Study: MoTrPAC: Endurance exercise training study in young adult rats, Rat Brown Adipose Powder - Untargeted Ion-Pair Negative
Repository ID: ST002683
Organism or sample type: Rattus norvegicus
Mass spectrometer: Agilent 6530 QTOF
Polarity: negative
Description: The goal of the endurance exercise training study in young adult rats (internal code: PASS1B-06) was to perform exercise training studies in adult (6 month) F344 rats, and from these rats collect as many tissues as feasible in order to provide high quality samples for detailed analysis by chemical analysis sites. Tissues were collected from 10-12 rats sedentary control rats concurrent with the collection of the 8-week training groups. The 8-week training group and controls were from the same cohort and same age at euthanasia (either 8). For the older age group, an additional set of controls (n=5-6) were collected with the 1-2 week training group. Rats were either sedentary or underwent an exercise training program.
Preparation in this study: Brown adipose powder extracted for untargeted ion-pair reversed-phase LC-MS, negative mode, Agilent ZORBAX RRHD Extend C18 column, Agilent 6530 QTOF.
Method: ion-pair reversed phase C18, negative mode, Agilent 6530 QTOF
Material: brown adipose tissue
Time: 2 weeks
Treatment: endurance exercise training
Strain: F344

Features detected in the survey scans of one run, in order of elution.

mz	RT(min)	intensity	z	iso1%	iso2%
531.921	5.21	2.4e3	-	-	-
463.013	5.22	2.3e3	-	-	-
431.942	5.22	2.1e3	-	-	-
267.935	5.24	5.9e3	-	-	-
374.993	5.24	4.0e3	-	-	-
422.997	5.24	2.5e3	-	-	-
299.007	5.26	5.5e3	-	-	-
529.925	5.26	4.4e3	-	-	-
381.009	5.26	3.6e3	-	-	-
516.955	5.26	2.9e3	-	-	-
289.883	5.26	2.7e3	-	-	-
556.971	5.26	2.4e3	-	-	-
249.978	5.27	8.6e3	-	-	-
511.951	5.27	3.2e3	-	-	-
491.966	5.27	2.5e3	-	-	-
415.979	5.27	2.2e3	-	-	-
679.193	5.29	5.9e3	-	-	-
368.923	5.29	2.5e3	-	-	-
413.983	5.29	2.5e3	-	-	-
432.984	5.31	5.2e3	-	-	-
415.063	5.31	4.4e3	-	-	-
586.935	5.31	2.1e3	-	-	-
779.120	5.32	3.6e3	-	-	-
445.991	5.32	2.4e3	-	-	-
558.987	5.32	2.3e3	-	-	-
388.978	5.32	2.2e3	-	-	-
390.966	5.32	2.1e3	-	-	-
491.048	5.32	2.1e3	-	-	-
579.970	5.32	2.1e3	-	-	-
467.035	5.34	7.1e3	-	-	-
543.020	5.34	3.7e3	-	-	-
557.986	5.34	3.6e3	-	-	-
504.935	5.34	3.2e3	-	-	-
462.925	5.34	2.5e3	-	-	-
593.950	5.34	2.3e3	-	-	-
365.919	5.36	8.7e3	1	21	43
544.978	5.36	7.1e3	1	24	-
189.957	5.36	5.2e3	-	-	-
347.946	5.36	5.1e3	-	-	-
891.113	5.36	3.6e3	-	-	-
449.918	5.36	2.6e3	-	-	-
560.993	5.36	2.6e3	-	-	-
533.950	5.36	2.2e3	-	-	-
320.901	5.36	2.1e3	-	-	-
135.030	5.41	4.8e3	-	-	-
247.964	5.41	2.9e3	-	-	-
250.973	5.41	2.6e3	-	-	-
375.017	5.41	2.6e3	-	-	-
293.016	5.42	2.6e3	-	-	-
292.992	5.42	2.5e3	-	-	-
210.045	5.46	2.3e3	-	-	-
431.028	5.47	4.1e3	-	-	-
453.010	5.47	3.7e3	-	-	-
431.055	5.47	3.4e3	-	-	-
437.044	5.47	2.4e3	-	-	-
355.041	5.49	8.1e3	-	-	-
569.066	5.49	7.0e3	-	-	-
388.979	5.49	4.8e3	-	-	-
445.992	5.49	4.2e3	-	-	-
371.007	5.49	3.6e3	-	-	-
385.971	5.49	2.7e3	-	-	-
390.975	5.49	2.6e3	-	-	-
403.981	5.49	2.4e3	-	-	-
241.083	5.49	2.2e3	-	-	-
645.056	5.49	2.0e3	-	-	-
473.002	5.51	3.7e3	-	-	-
485.032	5.51	2.5e3	-	-	-
258.980	5.51	2.5e3	-	-	-
467.970	5.51	2.3e3	-	-	-
546.161	5.52	4.0e3	-	-	-
362.291	5.52	3.6e3	-	-	-
214.989	5.52	2.8e3	-	-	-
391.167	5.52	2.5e3	-	-	-
500.157	5.52	2.4e3	-	-	-
578.188	5.54	8.9e3	1	27	12
544.147	5.54	6.6e3	1	37	-
433.177	5.54	4.3e3	-	-	-
263.994	5.54	2.8e3	-	-	-
582.160	5.56	2.3e3	-	-	-
576.173	5.57	6.8e3	1	38	-
251.974	5.61	4.7e3	-	-	-
211.959	5.61	2.4e3	-	-	-
209.964	5.61	2.3e3	-	-	-
324.094	5.61	2.2e3	-	-	-
363.922	5.61	2.1e3	-	-	-
422.932	5.62	3.9e3	-	-	-
159.940	5.62	3.0e3	-	-	-
491.962	5.62	2.5e3	-	-	-
464.920	5.62	2.3e3	-	-	-
615.001	5.64	2.8e3	-	-	-
533.951	5.64	2.2e3	-	-	-
589.106	5.66	1.1e4	1	26	42
141.017	5.66	9.7e3	-	-	-
130.945	5.66	9.7e3	-	-	-
132.924	5.66	8.0e3	-	-	-
475.010	5.66	7.9e3	1	24	-
349.013	5.66	6.9e3	-	-	-
312.096	5.66	6.4e3	-	-	-
397.033	5.66	5.8e3	-	-	-
481.955	5.66	5.7e3	1	30	38
